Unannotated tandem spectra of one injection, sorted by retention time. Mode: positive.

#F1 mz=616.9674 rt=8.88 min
115.1105	100
173.1529	47
174.1549	31
231.1889	15
283.7380	16
597.9551	18
598.9449	22
608.4186	42
608.9187	40
609.4186	20
611.9722	43
612.4765	38
613.4327	20
613.9336	31

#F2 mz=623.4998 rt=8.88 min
173.1528	8
231.1931	5
233.1748	5
597.9594	9
598.4514	4
611.9739	15
612.4747	8
619.9080	7
620.4174	8
620.4863	100
620.9877	66
621.4120	4
621.4872	37
621.9842	14

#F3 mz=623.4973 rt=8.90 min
117.0888	6
173.1521	13
231.1980	5
597.9514	4
611.9690	15
612.4764	5
612.9725	5
620.4221	7
620.4830	100
620.9135	5
620.9866	92
621.4849	53
621.9857	22

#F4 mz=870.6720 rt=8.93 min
117.0890	20
173.1523	21
175.1283	17
231.1966	30
233.1716	14
234.1787	9
427.3146	9
487.3242	9
611.4191	15
612.4235	10
867.6538	94
868.1591	100
868.6591	61
869.1550	30

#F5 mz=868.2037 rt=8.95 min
115.1115	67
117.0914	74
173.1540	100
174.1575	39
175.1320	27
231.1991	45
233.1714	39
349.2548	27
429.2821	24
606.1724	23
658.9393	23
860.2311	22
864.6238	23
866.3503	24

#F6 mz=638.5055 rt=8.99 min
115.1172	11
117.0902	10
173.1556	9
175.1292	14
243.1718	9
270.2198	10
301.2214	12
626.9828	26
627.4762	23
629.9427	10
635.4870	100
635.9908	93
636.4886	48
636.9948	14

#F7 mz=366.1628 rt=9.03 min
218.8635	83
243.0959	65
319.2800	100

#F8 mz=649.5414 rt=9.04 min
107.9664	34
173.1526	55
298.7503	23
311.2249	22
337.1025	35
620.3168	26
627.3333	24
641.0005	50
641.5018	25
645.9584	27
646.4534	100
646.9570	55
647.4678	78
647.9385	34

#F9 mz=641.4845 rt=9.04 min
115.1107	6
173.1514	6
243.1746	5
272.1969	6
629.4511	8
629.9551	7
630.4592	5
637.9680	83
638.4694	100
638.9688	42
639.4703	14
639.9765	8

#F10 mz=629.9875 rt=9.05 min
115.1102	30
117.0898	26
173.1536	70
175.1356	17
231.1951	17
241.2048	18
243.1757	28
269.7179	18
298.7406	34
301.2185	21
626.9756	74
627.4773	100
627.9818	61
628.4801	39

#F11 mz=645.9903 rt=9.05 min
115.1118	69
173.1537	47
174.1362	37
254.2963	35
281.1949	34
545.6700	31
626.9792	42
631.4233	37
637.4348	49
640.9955	100
641.4897	49
641.9463	35
642.4545	95
642.9474	54

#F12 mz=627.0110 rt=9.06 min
115.1116	61
117.0900	30
173.1527	100
175.1331	17
214.1530	20
231.1947	70
233.1737	45
234.1811	17
269.7209	43
289.2373	30
298.7400	38
301.2180	16
327.7633	24
330.2397	20

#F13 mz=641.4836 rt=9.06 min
173.1530	7
629.4548	8
629.9554	7
637.9682	70
638.4690	100
638.9709	40
639.4730	17
639.9730	6

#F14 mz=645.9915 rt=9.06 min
107.9705	27
115.1119	74
117.0919	82
173.1553	100
233.1669	29
410.1597	29
503.3071	29
636.8252	32
637.4400	51
637.9451	33
640.9886	71
641.9474	40
642.4493	47
642.9505	43

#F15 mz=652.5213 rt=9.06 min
117.0886	7
173.1522	13
175.1334	6
231.1924	7
337.1009	7
640.9971	7
641.4896	8
648.9366	8
649.4371	6
649.5055	100
649.9293	5
650.0067	96
650.5087	51
651.0098	9

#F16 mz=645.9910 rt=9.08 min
115.1100	47
123.9428	29
173.1527	74
522.3136	25
602.9793	23
627.4866	25
637.4329	40
637.9403	22
638.4497	30
640.9937	85
641.4980	22
641.9483	27
642.4528	100
642.9519	26

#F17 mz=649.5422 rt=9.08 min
115.1119	38
117.0908	25
173.1532	44
231.1915	16
251.1663	21
337.1019	34
626.9761	21
640.9879	46
641.4947	30
641.9904	39
645.9520	87
646.4542	100
646.9557	77
647.4639	26

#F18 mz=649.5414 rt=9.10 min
115.1117	48
117.0905	35
173.1518	58
337.1019	23
338.1003	17
626.9723	13
639.4484	15
640.9863	43
641.4988	55
641.9984	17
645.9510	91
646.4544	100
646.9559	58
647.4554	44

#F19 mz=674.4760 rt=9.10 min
107.9726	14
337.1076	21
628.0005	11
628.8029	10
640.4450	100
640.9468	79
641.4495	40
641.9555	19
648.4472	15
655.4221	11
671.5023	23
672.0034	16
672.4877	30
674.4746	23

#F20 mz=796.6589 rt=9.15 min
146.1626	6
173.1514	6
227.2001	100
228.2034	11
377.7654	7
425.3374	7
439.2719	7
452.2505	7
599.4031	7
640.9496	10
669.9639	8
714.4619	7
775.3479	7
789.8978	10

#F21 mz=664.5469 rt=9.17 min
107.9708	50
115.1154	60
158.9663	55
173.1548	60
191.1645	50
270.2229	60
284.8145	88
327.7631	63
328.7645	53
346.7874	53
367.2556	63
582.8287	55
655.9991	90
656.5058	100

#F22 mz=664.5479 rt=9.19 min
116.1143	42
173.1533	95
175.1303	63
231.1910	55
241.1982	53
243.1810	39
337.1039	47
412.8139	53
626.9872	42
655.9946	100
656.5031	78
657.0037	58
659.4921	63
663.0054	56

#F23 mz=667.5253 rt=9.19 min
115.1124	10
117.0914	7
173.1532	21
231.1936	14
233.1737	7
301.2161	7
405.3177	7
655.9965	21
656.5068	11
657.0020	13
664.5114	100
665.0140	67
665.5156	68
666.0110	17

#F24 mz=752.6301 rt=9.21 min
149.0608	7
225.0509	8
226.9578	7
227.2005	100
228.2016	32
232.1176	7
233.1789	7
298.7417	7
301.7127	7
341.1674	7
341.2813	7
349.2608	7
484.0209	7
735.5666	8

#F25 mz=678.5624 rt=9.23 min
95.0858	20
157.1287	22
337.1006	34
338.1084	28
365.1349	100
463.3557	21
656.0089	21
656.4886	23
663.6880	21
670.0304	21
674.9806	33
675.4745	37
675.9728	52
676.4795	22

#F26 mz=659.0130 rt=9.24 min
115.1117	57
117.0896	14
173.1525	57
174.1568	17
175.1291	14
231.1953	29
233.1733	20
269.7197	15
298.7387	32
299.2367	16
655.9976	80
656.4973	100
656.9969	35
657.5048	21

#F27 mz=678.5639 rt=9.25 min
99.0819	20
116.1166	20
117.0912	24
232.2055	20
289.2362	24
365.1339	100
464.3752	22
509.8484	21
670.0099	28
674.9799	56
675.4788	87
675.9725	76
676.5447	21
676.7619	23

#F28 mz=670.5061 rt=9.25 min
173.1533	5
666.9882	70
667.4900	100
667.9923	40
668.4922	12
668.9921	5

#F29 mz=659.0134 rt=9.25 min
115.1109	17
117.0907	21
173.1533	42
214.1565	15
231.1949	33
233.1749	22
269.7218	26
270.2180	19
289.2379	23
298.7408	31
327.7604	12
655.9960	100
656.5010	66
656.9997	39

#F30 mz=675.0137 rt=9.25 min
115.0751	29
115.1096	48
173.1491	25
175.1335	82
309.2043	31
337.1008	47
483.3170	28
542.2940	26
640.4410	34
666.9594	41
670.0109	70
670.9724	41
671.4675	100
671.5613	29

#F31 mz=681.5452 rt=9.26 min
115.1065	4
117.0905	7
173.1497	6
298.7365	4
365.1394	7
670.5004	6
677.4513	5
677.9562	6
678.4476	12
678.5276	100
679.0266	71
679.5300	37
680.0271	10

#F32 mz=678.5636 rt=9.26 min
115.1111	30
117.0905	18
173.1551	29
174.1571	22
337.1057	37
360.1454	13
365.1332	32
456.9248	13
668.0131	14
670.0114	16
670.5159	16
674.9752	100
675.4745	91
675.9669	51

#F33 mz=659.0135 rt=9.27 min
115.1113	20
117.0900	18
173.1525	77
231.1965	28
233.1751	18
243.1766	18
269.7192	20
272.1974	15
298.7408	18
327.7628	11
655.9970	100
656.4980	91
656.9975	60
657.5019	25

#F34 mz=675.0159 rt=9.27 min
115.1105	100
173.1514	73
231.1980	39
337.1009	36
365.1336	60
656.5133	38
667.4608	36
670.0258	37
670.4918	45
670.5176	55
670.9746	54
671.4693	62
671.9761	43
672.4736	40

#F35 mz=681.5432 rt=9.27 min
115.1104	4
173.1532	8
231.1949	5
365.1374	14
655.9963	8
670.0071	7
670.5071	6
671.0166	5
678.4531	7
678.5253	100
678.9492	7
679.0262	85
679.5274	45
680.0271	15

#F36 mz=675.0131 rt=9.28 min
115.1105	64
117.0908	42
173.1532	42
233.1719	35
337.1023	41
365.1346	58
577.3730	28
666.9616	38
669.9962	33
670.9722	100
671.4731	76
671.9603	91
671.9730	100
672.5392	23

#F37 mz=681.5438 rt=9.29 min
115.1117	6
117.0912	7
173.1541	7
670.5128	7
677.9503	9
678.4525	11
678.5246	100
678.9598	4
679.0259	90
679.5276	35
680.0283	15

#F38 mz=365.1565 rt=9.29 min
105.0304	59
243.1003	100
363.1399	67

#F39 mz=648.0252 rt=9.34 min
115.0741	18
115.1101	42
117.0900	29
173.1533	100
174.1547	19
175.1340	33
231.1958	24
233.1737	24
289.2384	20
291.2173	17
292.2212	13
347.2717	11
405.3295	11
407.3038	20

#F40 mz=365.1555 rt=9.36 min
107.9674	100
112.8925	70
123.9362	70

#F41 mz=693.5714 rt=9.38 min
155.0647	39
173.1197	41
173.1547	100
227.1017	39
240.8862	38
291.2109	39
292.3094	52
354.8444	48
503.3644	38
656.4813	38
685.0079	68
685.5250	80
686.0048	46
691.4921	63

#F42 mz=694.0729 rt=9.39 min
115.0768	90
115.1134	53
117.0915	76
173.1537	62
231.1976	36
243.1752	31
269.7142	33
347.2835	41
685.0155	68
685.5234	88
685.6200	36
686.0245	63
691.4491	33
692.5392	100

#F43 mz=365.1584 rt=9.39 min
107.9685	61
158.9596	34
179.0849	52
192.9496	48
199.9211	43
243.0930	84
363.2349	100
363.2652	43

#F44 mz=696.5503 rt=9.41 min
115.1117	12
117.0915	10
173.1518	14
231.1960	6
233.1753	5
269.7181	5
685.0175	13
685.5147	7
693.5325	99
694.0328	100
694.5325	47
695.0374	16

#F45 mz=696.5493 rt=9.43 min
115.1110	7
117.0902	6
173.1531	10
231.1951	6
685.0203	7
685.5187	10
693.5322	100
694.0341	88
694.5372	49
695.0360	17

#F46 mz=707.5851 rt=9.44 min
115.0767	33
115.1123	35
117.0989	39
283.2658	31
303.7920	31
361.2368	28
365.1328	100
366.1382	74
450.0789	30
690.7188	31
703.9852	59
704.4958	72
705.0014	80
705.4826	48

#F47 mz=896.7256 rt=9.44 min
101.0948	30
115.1116	81
118.0990	35
173.1545	48
185.1347	25
206.1476	27
233.1752	100
295.0813	28
347.2723	29
412.8943	28
472.9793	29
481.3856	28
503.8375	29
893.0111	27

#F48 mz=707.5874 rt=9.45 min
107.9685	27
117.0919	55
251.1640	24
255.2291	40
283.2657	34
365.1358	97
366.1383	30
700.0313	34
700.4943	25
704.0020	31
704.4976	100
705.0028	46
705.5002	66
705.8190	27

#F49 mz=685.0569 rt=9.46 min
115.1108	47
117.0918	22
173.1535	100
175.1328	26
231.1969	48
270.7174	27
289.2366	53
298.7406	52
327.7622	50
328.2587	39
330.2384	40
601.4355	23
680.8177	24
681.5048	23

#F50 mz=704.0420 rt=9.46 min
100.0858	44
117.0918	73
173.1510	57
233.1718	43
295.0778	40
365.1381	41
695.9920	59
699.0344	52
699.5250	43
699.9858	73
700.4862	100
700.9829	86
701.5215	40
702.1976	40

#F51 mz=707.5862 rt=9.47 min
115.1150	63
117.0901	59
173.1508	34
365.1344	93
366.1378	43
478.6823	30
552.3383	32
685.5217	33
699.0405	35
703.9966	89
704.4950	100
704.9995	91
705.5097	88
705.8225	30

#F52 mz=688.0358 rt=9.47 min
115.1117	29
117.0910	24
173.1533	85
231.1962	40
233.1754	16
241.2013	14
243.1765	15
269.7206	48
272.1983	23
298.7389	18
685.0169	100
685.5200	100
686.0206	60
686.5224	26

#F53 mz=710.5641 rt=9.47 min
115.1117	6
117.0888	7
173.1533	9
233.1731	5
365.1362	7
366.1343	9
706.4818	5
706.9712	10
707.4780	10
707.5447	81
708.0478	100
708.4823	6
708.5533	54
709.0522	8

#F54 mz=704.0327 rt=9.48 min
115.1100	51
141.1182	23
173.1540	46
289.1755	25
365.1363	100
695.4760	26
699.0348	26
699.5410	47
699.9822	93
700.4967	83
700.9813	34
701.0245	25
701.5186	26
702.4872	24

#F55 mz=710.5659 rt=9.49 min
173.1530	10
365.1366	6
706.9763	8
707.4728	9
707.5493	100
708.0504	77
708.5485	42
709.0534	23

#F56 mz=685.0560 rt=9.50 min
115.1119	38
117.0909	12
173.1525	100
174.1573	13
175.1346	18
231.1944	43
233.1744	29
269.7188	36
289.2381	15
298.7396	31
299.2394	15
327.7611	30
330.2363	12
347.2778	12

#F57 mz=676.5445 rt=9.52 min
115.1114	14
173.1554	100
175.1326	25
176.1340	14
231.1960	66
232.1952	19
233.1747	33
289.2380	22
291.2162	19
337.1031	21
365.1353	33
407.2970	16
465.3403	16
673.9784	14

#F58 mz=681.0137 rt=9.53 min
115.1104	66
117.0904	32
173.1519	100
175.1315	41
231.1966	54
233.1746	38
249.2072	26
269.7193	29
289.2375	31
291.2107	20
298.7400	20
365.1346	31
405.3256	43
678.5125	31

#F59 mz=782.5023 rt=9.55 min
107.9669	7
233.2033	7
365.1249	10
500.1980	7
697.0031	7
698.4843	100
698.9855	68
699.4914	41
699.9877	18
700.4997	10
721.3107	7
748.4353	9
779.4483	10
780.5724	15

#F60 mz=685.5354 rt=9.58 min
115.1115	29
117.0898	30
173.1533	100
174.1600	16
175.1319	29
214.1541	29
231.1949	53
233.1747	43
243.1764	35
270.2258	20
272.1961	20
289.2390	24
347.2802	19
463.3649	16

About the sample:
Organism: Homo sapiens
Acquired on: maXis
Material: skin swab
Project: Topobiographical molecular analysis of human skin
